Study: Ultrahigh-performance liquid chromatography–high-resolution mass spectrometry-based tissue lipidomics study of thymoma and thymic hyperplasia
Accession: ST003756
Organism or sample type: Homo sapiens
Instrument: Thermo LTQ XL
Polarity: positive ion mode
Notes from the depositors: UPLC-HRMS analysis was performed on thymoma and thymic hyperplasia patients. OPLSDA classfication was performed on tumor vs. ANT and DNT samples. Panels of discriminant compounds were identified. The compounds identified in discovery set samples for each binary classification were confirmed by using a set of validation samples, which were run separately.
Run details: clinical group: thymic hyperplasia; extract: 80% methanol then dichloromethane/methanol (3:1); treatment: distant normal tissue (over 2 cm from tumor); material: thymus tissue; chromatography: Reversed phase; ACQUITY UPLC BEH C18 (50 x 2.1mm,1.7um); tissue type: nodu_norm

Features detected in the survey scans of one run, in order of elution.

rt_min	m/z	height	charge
8.47	753.537	2.6e3	-
8.49	663.452	4.7e4	1
8.49	709.539	5.2e3	-
8.49	685.433	4.1e3	-
8.49	773.534	4.0e3	-
8.49	906.603	3.6e3	1
8.49	429.316	2.6e3	-
8.49	722.522	2.2e3	-
8.49	1052.708	2.2e3	1
8.49	965.948	2.2e3	-
8.51	683.487	5.0e3	-
8.51	777.566	4.9e3	1
8.51	731.488	4.6e3	1
8.51	495.231	3.8e3	-
8.51	708.452	3.7e3	1
8.51	836.615	3.2e3	1
8.51	708.577	3.0e3	-
8.51	708.586	2.8e3	-
8.52	610.539	5.0e4	1
8.52	582.507	2.6e4	1
8.52	708.481	1.2e4	1
8.52	708.545	9.9e3	-
8.52	708.471	5.2e3	1
8.52	680.509	3.5e3	-
8.52	680.500	3.3e3	-
8.52	590.547	3.0e3	-
8.52	117.146	2.5e3	-
8.52	239.148	2.2e3	-
8.54	478.291	1.4e4	1
8.54	552.300	2.7e3	-
8.54	198.642	2.7e3	-
8.54	495.222	2.3e3	-
8.54	721.503	2.3e3	-
8.56	754.534	3.8e3	-
8.58	686.570	3.9e4	1
8.58	658.538	2.9e4	1
8.58	551.297	4.0e3	-
8.58	794.578	2.7e3	-
8.58	273.253	2.6e3	-
8.60	758.567	2.7e4	1
8.60	198.647	3.5e3	-
8.61	116.143	3.7e4	-
8.61	608.372	2.1e3	-
8.63	712.585	2.5e4	1
8.65	684.553	1.5e4	1
8.65	908.255	2.5e3	-
8.67	325.219	4.2e3	-
8.69	111.091	4.6e4	-
8.69	1006.788	2.8e3	1
8.71	198.648	3.2e3	-
8.74	608.523	5.0e4	-
8.74	752.555	3.8e3	-
8.76	611.605	6.2e3	1
8.76	178.037	4.1e3	-
8.78	700.526	5.5e4	1
8.78	102.129	5.6e3	-
8.78	907.256	2.2e3	-
8.80	735.537	9.1e3	-
8.80	734.505	8.3e3	1
8.80	1076.031	2.9e3	1
8.80	753.558	2.5e3	-
8.80	658.622	2.2e3	-
8.82	520.506	1.4e4	1
8.82	734.511	7.0e3	1
8.82	734.671	4.9e3	-
8.82	735.630	3.8e3	-
8.82	560.498	3.6e3	-
8.82	735.503	3.6e3	-
8.82	822.540	2.9e3	1
8.82	984.514	2.8e3	-
8.82	188.127	2.3e3	-
8.84	609.526	1.7e4	-
8.84	756.549	1.1e4	1
8.84	850.534	8.2e3	1
8.84	815.558	6.6e3	-
8.84	734.461	3.6e3	-
8.84	228.150	2.9e3	-
8.84	796.618	2.3e3	-
8.84	734.812	2.2e3	-
8.85	735.594	1.2e4	1
8.85	626.617	3.9e3	-
8.85	731.639	3.6e3	-
8.85	429.339	2.9e3	-
8.85	640.621	2.4e3	-
8.85	734.796	2.2e3	-
8.87	183.644	5.7e3	-
8.87	798.597	2.8e3	-
8.87	753.585	2.5e3	-
8.89	814.555	1.5e4	-
8.89	183.895	2.3e3	-
8.89	734.788	2.1e3	-
8.91	730.537	6.5e3	1
8.91	198.651	4.8e3	-
8.91	734.680	4.7e3	-
8.91	734.450	4.0e3	-
8.91	734.749	3.2e3	-
8.91	734.387	2.2e3	3
8.92	734.439	3.1e3	-
8.92	610.528	2.8e3	-
8.92	731.537	2.7e3	-
8.94	726.542	2.1e4	1
8.94	792.550	1.8e4	1
8.94	734.628	9.2e3	1
8.94	734.654	5.1e3	-
8.94	734.494	4.8e3	-
8.94	801.567	3.7e3	-
8.94	965.977	2.5e3	-
8.94	731.573	2.3e3	-
8.96	760.486	7.1e3	1
8.96	429.325	3.1e3	-
8.96	981.276	2.2e3	-
8.98	760.680	6.7e3	1
8.98	768.550	5.9e3	-
8.98	198.649	4.5e3	-
8.98	760.440	3.7e3	-
8.98	760.415	3.2e3	3
8.99	734.604	1.7e4	-
8.99	760.524	1.2e4	1
8.99	760.654	9.9e3	1
8.99	196.765	9.0e3	-
8.99	760.664	8.4e3	1
8.99	760.471	6.8e3	1
8.99	761.633	6.5e3	-
8.99	760.702	5.5e3	-
8.99	618.226	2.5e3	-
8.99	816.563	2.2e3	-
9.01	734.541	1.8e4	-
9.01	196.762	8.0e3	-
9.01	761.529	5.4e3	-
9.03	609.590	8.9e3	1
9.03	190.148	7.5e3	-
9.03	848.556	4.4e3	-
9.03	190.399	3.8e3	-
9.03	810.544	2.3e3	-
9.04	564.533	2.7e4	1
9.04	782.563	1.7e4	1
9.04	876.550	1.2e4	1
9.04	273.493	7.2e3	-
9.04	1010.529	4.1e3	-
9.04	429.316	3.4e3	-
9.04	916.541	3.4e3	-
9.04	944.536	3.4e3	-
9.04	315.417	2.7e3	-
9.04	769.553	2.7e3	-
9.04	362.150	2.6e3	-
9.04	654.331	2.4e3	-
9.06	198.652	5.1e3	-
9.06	760.711	3.2e3	-
9.06	760.405	2.9e3	3
9.06	760.384	2.5e3	3
9.08	760.692	6.5e3	-
9.08	117.146	2.4e3	-
9.08	760.839	2.3e3	-
9.08	346.331	2.3e3	-
9.10	836.612	2.1e4	1
9.10	783.633	4.0e3	1
9.10	687.475	3.1e3	-
9.10	760.354	2.6e3	2
9.10	760.769	2.5e3	-
9.10	784.583	2.3e3	-
9.10	760.808	2.2e3	-
9.11	760.562	3.4e4	-
9.11	810.628	6.6e3	-
9.11	665.579	6.1e3	-
9.11	762.567	3.6e3	-
9.11	811.568	2.6e3	-
9.13	786.623	8.4e3	-
9.13	810.571	5.0e3	1
9.13	761.642	4.7e3	-
9.13	794.564	2.8e3	-
9.13	962.761	2.5e3	-
9.13	821.453	2.2e3	-
9.15	760.628	1.6e4	-
9.15	639.493	1.3e4	1
9.15	655.467	7.4e3	1
9.15	734.606	3.2e3	-
9.15	663.452	2.3e3	-
9.17	810.649	3.2e3	-
9.17	702.541	3.1e3	-
9.17	759.570	2.7e3	-
9.18	989.781	2.9e3	1
9.18	149.128	2.5e3	-
9.18	129.101	2.4e3	-
9.18	790.609	2.3e3	-
9.22	113.107	6.7e4	-
9.22	690.600	3.3e3	1
9.22	144.138	3.1e3	-
9.22	550.553	2.8e3	-
9.24	760.657	3.4e3	-
9.25	637.557	6.4e3	1
9.25	796.618	3.7e3	-
9.25	582.579	2.3e3	-
9.27	786.624	6.1e3	-
9.27	416.372	2.3e3	-
9.29	809.649	7.3e3	-
9.29	600.517	3.8e3	-
9.31	636.555	1.5e4	-
9.31	196.764	5.9e3	-
9.35	566.548	6.6e3	1
9.35	172.152	2.6e3	-
9.38	115.122	5.1e4	-
9.38	156.149	3.5e3	-
9.38	144.981	2.2e3	-
9.40	138.091	2.3e3	-
9.44	582.591	9.6e3	1
9.44	569.567	2.7e3	-
9.44	429.314	2.3e3	-
9.46	693.523	3.1e3	-
9.46	102.130	2.5e3	-
9.47	786.651	1.5e4	-
9.47	786.544	1.4e4	-
9.47	787.749	2.9e3	-
9.47	875.574	2.6e3	-
9.49	812.613	6.6e4	1
9.49	786.447	6.6e3	-
9.49	786.463	6.3e3	-
9.49	787.528	6.1e3	-
9.49	786.477	6.0e3	-
9.49	1036.544	4.1e3	1
9.49	988.777	3.9e3	-
9.49	786.322	3.3e3	2
9.49	236.112	2.3e3	-
9.51	786.555	2.5e4	-
9.51	786.683	1.2e4	1
9.51	196.758	4.0e3	-
9.51	787.760	3.1e3	-
9.53	808.578	1.8e4	1
9.53	692.520	6.6e3	-
9.53	942.558	5.0e3	1
9.53	198.653	5.0e3	-
9.53	786.838	3.1e3	-
9.53	196.778	2.7e3	-
9.53	174.054	2.5e3	-
9.53	786.270	2.3e3	-
9.53	965.633	2.2e3	-
9.55	902.565	1.6e4	1
9.55	196.652	9.1e3	-
9.55	786.371	4.8e3	-
9.55	874.571	4.7e3	-
9.55	196.903	4.0e3	-
9.55	797.587	3.9e3	2
9.55	787.700	3.7e3	1
9.55	790.622	3.6e3	-
9.55	787.739	3.3e3	-
9.55	429.308	3.2e3	-
9.55	787.720	3.1e3	-
9.55	618.201	3.0e3	-
9.55	786.291	2.6e3	2
9.55	787.826	2.4e3	-
9.55	786.207	2.2e3	-
9.56	592.564	9.9e3	1
9.56	787.554	7.9e3	-
9.56	537.533	5.3e3	1
9.56	970.552	4.4e3	1
9.56	786.278	2.8e3	2
9.56	973.787	2.7e3	-
9.56	786.219	2.6e3	-
9.56	787.770	2.3e3	-
9.58	786.566	3.8e4	1
9.58	786.642	3.1e4	1
9.58	786.670	1.5e4	1
9.58	786.706	1.2e4	1
9.58	786.523	1.1e4	-
9.58	786.489	9.0e3	1
9.58	786.347	3.4e3	2
9.58	787.789	2.9e3	-
9.58	824.554	2.7e3	1
9.58	786.234	2.3e3	-
9.58	787.812	2.1e3	-
9.60	786.503	1.1e4	1
9.60	786.722	6.4e3	-
9.60	840.571	5.9e3	1
9.60	786.928	3.0e3	2
9.60	786.358	2.8e3	-
9.60	946.593	2.6e3	1
9.60	786.306	2.5e3	2
9.60	916.616	2.2e3	-
9.60	300.201	2.2e3	-
9.60	518.912	2.1e3	-
9.62	198.657	4.7e3	-
9.62	786.797	3.7e3	-
9.62	786.280	2.9e3	2
9.62	786.363	2.2e3	-
9.62	786.332	2.2e3	2
9.63	786.779	3.7e3	-
9.63	609.602	3.0e3	-
9.63	786.914	3.0e3	-
9.63	788.664	2.9e3	2
9.63	198.659	2.7e3	-
9.65	550.626	7.4e3	-
9.65	370.294	2.5e3	-
9.65	690.591	2.3e3	-
9.65	184.073	2.1e3	-
9.67	273.493	5.4e3	-
9.67	198.653	5.0e3	-
9.67	788.553	4.1e3	-
9.67	273.253	3.0e3	-
9.69	748.583	1.8e4	1
9.69	661.556	7.2e3	-
9.69	196.764	6.6e3	-
9.69	728.601	2.7e3	-
9.69	834.504	2.5e3	-
9.69	740.518	2.4e3	1
9.69	232.190	2.3e3	-
9.69	780.633	2.2e3	-
9.70	585.590	3.7e3	-
9.72	658.538	1.1e4	1
9.72	540.533	1.1e4	1
9.72	786.659	1.0e4	-
9.72	196.766	6.0e3	-
9.72	787.556	4.6e3	-
9.72	551.629	3.0e3	-
9.72	972.782	2.5e3	-
9.72	102.130	2.4e3	-
9.74	688.585	2.8e4	1
9.74	686.569	2.1e4	1
9.74	660.554	2.0e4	-
9.74	794.565	1.9e4	1
9.74	750.598	7.2e3	1
9.74	198.654	4.6e3	-
9.74	884.519	3.5e3	-
9.74	972.493	2.8e3	1
9.74	627.513	2.3e3	-
9.76	768.583	4.8e3	-
9.76	682.360	4.1e3	1
9.76	280.263	2.2e3	-
9.76	856.525	2.2e3	-
9.77	790.531	6.0e3	1
9.77	644.594	3.0e3	-
9.77	144.981	2.3e3	-
9.79	684.553	5.8e3	1
9.79	768.521	3.4e3	-
9.79	882.602	2.8e3	-
9.81	151.061	4.5e3	-
9.81	758.603	3.6e3	-
9.81	618.186	2.1e3	-
9.83	596.522	2.7e3	-
9.85	712.585	1.1e4	1
9.85	624.553	5.6e3	-
9.89	784.581	2.9e3	1
9.89	796.618	2.3e3	1
9.90	733.619	1.8e4	1
9.90	776.613	8.2e3	-
9.90	196.759	5.6e3	-
9.90	212.139	2.5e3	-
9.92	228.195	3.1e3	-
9.92	112.094	2.7e3	-
9.96	126.054	7.3e3	-
9.98	125.070	5.0e3	-
9.98	198.646	2.4e3	-
10.00	116.143	4.1e4	-
10.00	640.621	8.5e3	1
10.00	777.616	4.1e3	-
10.00	144.065	2.6e3	-
10.02	123.055	3.9e4	-
10.04	115.122	5.5e4	-
10.04	718.571	1.0e4	-
10.04	196.761	5.2e3	-
10.04	174.054	2.4e3	-
10.04	172.096	2.4e3	-
10.06	187.126	5.6e3	-
10.06	787.624	2.1e3	-
10.08	116.143	4.0e4	-
10.10	522.595	1.7e4	1
10.10	316.963	2.2e3	-
10.11	719.574	4.9e3	-
10.13	111.091	4.9e4	-
10.13	794.598	3.2e3	-
10.13	117.101	2.8e3	-
10.13	218.138	2.8e3	-
10.15	744.578	1.1e4	-
10.15	713.232	8.0e3	1
10.15	770.567	7.9e3	-
10.15	744.523	7.3e3	-
10.15	552.532	3.8e3	-
10.15	260.221	3.2e3	-
10.15	650.568	3.1e3	-
10.15	1016.480	2.7e3	-
10.17	836.614	6.4e3	1
10.21	745.581	5.1e3	-
10.21	461.270	2.7e3	-
10.21	761.591	2.5e3	-
10.23	748.582	2.6e4	1
10.23	712.231	1.6e4	-
10.23	860.519	7.9e3	1
10.23	198.648	3.2e3	-
10.23	882.500	3.2e3	-
10.23	793.565	2.9e3	-
10.23	604.509	2.7e3	-
10.23	429.287	2.6e3	-
10.23	752.555	2.5e3	-
10.24	745.617	2.0e4	1
10.24	766.532	9.9e3	1
10.24	790.609	3.7e3	-
10.24	832.524	3.5e3	1
10.24	745.528	2.9e3	-
10.24	603.526	2.7e3	-
10.26	948.493	5.2e3	1
10.26	744.509	4.4e3	1
10.26	744.493	3.6e3	1
